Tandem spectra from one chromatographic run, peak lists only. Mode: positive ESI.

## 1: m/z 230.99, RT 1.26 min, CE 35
m/z | Height
86.06 | 65
102.08 | 57
108.03 | 70
110.16 | 121
115.09 | 60
127.11 | 267
130.08 | 157
134.02 | 85
143.31 | 201
149.34 | 68
157.92 | 145
159.41 | 76
163.17 | 67
165.11 | 59
169.09 | 73
183.27 | 88
185.05 | 499
189.08 | 180
196.03 | 79
203.22 | 51
213.10 | 999
214.15 | 126

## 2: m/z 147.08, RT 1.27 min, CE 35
m/z | Height
101.04 | 20
130.07 | 999

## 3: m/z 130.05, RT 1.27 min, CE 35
m/z | Height
84.01 | 999
101.94 | 43

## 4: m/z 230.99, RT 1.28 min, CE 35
m/z | Height
70.26 | 61
85.03 | 95
99.18 | 65
121.17 | 58
127.08 | 81
130.25 | 97
131.06 | 149
146.99 | 162
151.99 | 76
160.03 | 101
171.01 | 63
176.92 | 74
183.13 | 101
185.23 | 152
187.02 | 70
194.97 | 169
203.24 | 245
208.27 | 134
212.16 | 102
213.01 | 999
214.20 | 497
222.11 | 54

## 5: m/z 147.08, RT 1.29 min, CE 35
m/z | Height
101.07 | 15
129.98 | 999

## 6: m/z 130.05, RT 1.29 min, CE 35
m/z | Height
83.97 | 999
102.07 | 35

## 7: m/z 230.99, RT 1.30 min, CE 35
m/z | Height
69.11 | 39
82.13 | 39
86.08 | 128
105.16 | 39
117.09 | 71
126.96 | 47
131.08 | 68
151.97 | 34
155.15 | 46
158.23 | 47
170.93 | 39
175.18 | 44
182.98 | 41
184.02 | 51
184.97 | 301
186.87 | 130
195.12 | 207
201.52 | 149
203.16 | 94
212.28 | 61
213.15 | 999
214.06 | 105

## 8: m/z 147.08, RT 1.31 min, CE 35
m/z | Height
101.08 | 19
129.96 | 999

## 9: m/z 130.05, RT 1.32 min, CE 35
m/z | Height
84.00 | 999
102.00 | 44

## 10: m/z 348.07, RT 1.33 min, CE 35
m/z | Height
119.00 | 54
136.06 | 999

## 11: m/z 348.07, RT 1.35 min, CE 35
m/z | Height
119.04 | 55
136.03 | 999

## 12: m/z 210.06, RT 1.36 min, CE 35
m/z | Height
175.00 | 66
192.88 | 999

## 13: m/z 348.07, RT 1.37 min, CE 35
m/z | Height
119.13 | 59
136.01 | 999

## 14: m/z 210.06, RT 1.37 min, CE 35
m/z | Height
174.96 | 63
192.89 | 999

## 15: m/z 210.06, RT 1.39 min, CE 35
m/z | Height
175.07 | 52
192.91 | 999

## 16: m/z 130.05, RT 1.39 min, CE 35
m/z | Height
83.96 | 999
102.07 | 26

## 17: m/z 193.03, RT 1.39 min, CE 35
m/z | Height
146.97 | 58
174.93 | 999

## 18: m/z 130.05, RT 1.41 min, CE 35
m/z | Height
83.96 | 999
102.06 | 22

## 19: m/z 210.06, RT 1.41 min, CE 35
m/z | Height
175.03 | 65
192.89 | 999

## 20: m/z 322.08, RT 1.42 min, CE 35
m/z | Height
130.02 | 999

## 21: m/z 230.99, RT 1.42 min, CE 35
m/z | Height
71.18 | 79
98.14 | 39
99.05 | 60
127.05 | 34
143.40 | 106
148.04 | 63
149.23 | 45
159.07 | 179
167.12 | 38
171.32 | 85
183.02 | 100
184.30 | 56
184.91 | 61
186.98 | 325
190.00 | 41
194.97 | 86
196.10 | 48
201.98 | 90
203.24 | 67
213.04 | 999
214.19 | 294
215.41 | 65

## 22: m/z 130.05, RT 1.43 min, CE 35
m/z | Height
83.95 | 999
102.06 | 19

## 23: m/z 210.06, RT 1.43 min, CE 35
m/z | Height
175.00 | 64
192.92 | 999

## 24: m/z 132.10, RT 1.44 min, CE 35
m/z | Height
86.06 | 999

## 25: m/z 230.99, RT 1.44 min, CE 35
m/z | Height
67.99 | 83
70.11 | 81
87.05 | 149
99.03 | 96
101.95 | 44
104.22 | 49
127.03 | 44
129.96 | 228
132.10 | 49
142.15 | 103
144.81 | 59
159.11 | 206
160.11 | 82
167.32 | 274
182.94 | 93
184.02 | 251
185.15 | 78
186.96 | 688
195.13 | 418
202.34 | 73
213.07 | 999
214.04 | 847

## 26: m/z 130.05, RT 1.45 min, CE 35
m/z | Height
83.97 | 999
102.05 | 23

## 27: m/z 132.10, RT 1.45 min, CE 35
m/z | Height
86.01 | 999

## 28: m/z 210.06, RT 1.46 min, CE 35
m/z | Height
174.95 | 68
192.94 | 999

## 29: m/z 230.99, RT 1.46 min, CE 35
m/z | Height
125.02 | 127
126.14 | 150
127.02 | 208
130.03 | 155
155.31 | 76
157.22 | 419
158.00 | 86
159.03 | 386
159.91 | 93
167.24 | 116
170.25 | 137
183.07 | 191
184.93 | 607
187.08 | 999
188.13 | 172
190.23 | 272
195.15 | 175
204.16 | 193
212.15 | 241
213.25 | 911
214.09 | 581
230.81 | 215

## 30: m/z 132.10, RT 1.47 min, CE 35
m/z | Height
86.01 | 999

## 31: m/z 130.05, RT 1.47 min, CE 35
m/z | Height
83.95 | 999
102.06 | 19

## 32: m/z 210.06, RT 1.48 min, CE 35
m/z | Height
174.96 | 75
192.88 | 999

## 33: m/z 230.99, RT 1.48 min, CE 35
m/z | Height
70.92 | 39
85.11 | 44
101.89 | 38
107.26 | 53
109.07 | 78
125.99 | 41
127.19 | 49
144.14 | 62
158.99 | 62
160.92 | 55
170.63 | 49
173.33 | 60
183.10 | 96
184.18 | 130
185.17 | 236
186.80 | 534
195.24 | 215
201.00 | 83
202.04 | 33
202.92 | 37
212.99 | 999
214.05 | 323

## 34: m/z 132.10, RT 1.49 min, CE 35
m/z | Height
85.98 | 999

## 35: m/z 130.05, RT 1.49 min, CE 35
m/z | Height
83.97 | 999
102.02 | 26

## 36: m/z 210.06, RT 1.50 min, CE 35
m/z | Height
174.99 | 66
192.91 | 999

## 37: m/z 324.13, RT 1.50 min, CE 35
m/z | Height
132.05 | 999

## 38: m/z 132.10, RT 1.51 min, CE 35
m/z | Height
85.98 | 999

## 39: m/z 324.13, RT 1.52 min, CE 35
m/z | Height
131.99 | 999

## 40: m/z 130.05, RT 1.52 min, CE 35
m/z | Height
83.97 | 999
101.97 | 24

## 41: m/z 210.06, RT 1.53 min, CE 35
m/z | Height
175.00 | 66
192.89 | 999

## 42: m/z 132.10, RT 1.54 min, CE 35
m/z | Height
86.05 | 999

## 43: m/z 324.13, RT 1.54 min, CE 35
m/z | Height
132.04 | 999

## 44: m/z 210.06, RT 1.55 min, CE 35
m/z | Height
175.02 | 65
192.86 | 999

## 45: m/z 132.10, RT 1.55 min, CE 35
m/z | Height
86.10 | 235
87.05 | 999
104.97 | 12

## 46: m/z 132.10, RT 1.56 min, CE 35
m/z | Height
86.00 | 999

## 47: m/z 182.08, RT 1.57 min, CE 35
m/z | Height
136.09 | 253
165.05 | 999

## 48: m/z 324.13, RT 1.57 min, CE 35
m/z | Height
132.06 | 999

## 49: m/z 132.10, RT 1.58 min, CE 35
m/z | Height
86.11 | 247
87.07 | 999

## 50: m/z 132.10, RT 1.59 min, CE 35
m/z | Height
86.04 | 999

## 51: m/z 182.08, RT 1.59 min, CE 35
m/z | Height
136.12 | 187
165.05 | 999

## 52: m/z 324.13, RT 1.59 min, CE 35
m/z | Height
132.01 | 999
195.12 | 11

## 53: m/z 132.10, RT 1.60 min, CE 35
m/z | Height
86.12 | 237
87.03 | 999

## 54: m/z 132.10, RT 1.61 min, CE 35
m/z | Height
86.05 | 999

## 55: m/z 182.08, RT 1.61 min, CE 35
m/z | Height
136.05 | 264
165.08 | 999

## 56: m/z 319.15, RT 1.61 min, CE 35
m/z | Height
132.05 | 999
188.11 | 62

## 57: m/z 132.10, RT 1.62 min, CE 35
m/z | Height
86.11 | 206
87.04 | 999

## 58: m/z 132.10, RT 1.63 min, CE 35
m/z | Height
86.01 | 999

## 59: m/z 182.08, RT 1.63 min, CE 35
m/z | Height
136.08 | 255
165.04 | 999

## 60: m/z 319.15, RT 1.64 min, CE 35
m/z | Height
132.06 | 999
188.11 | 64
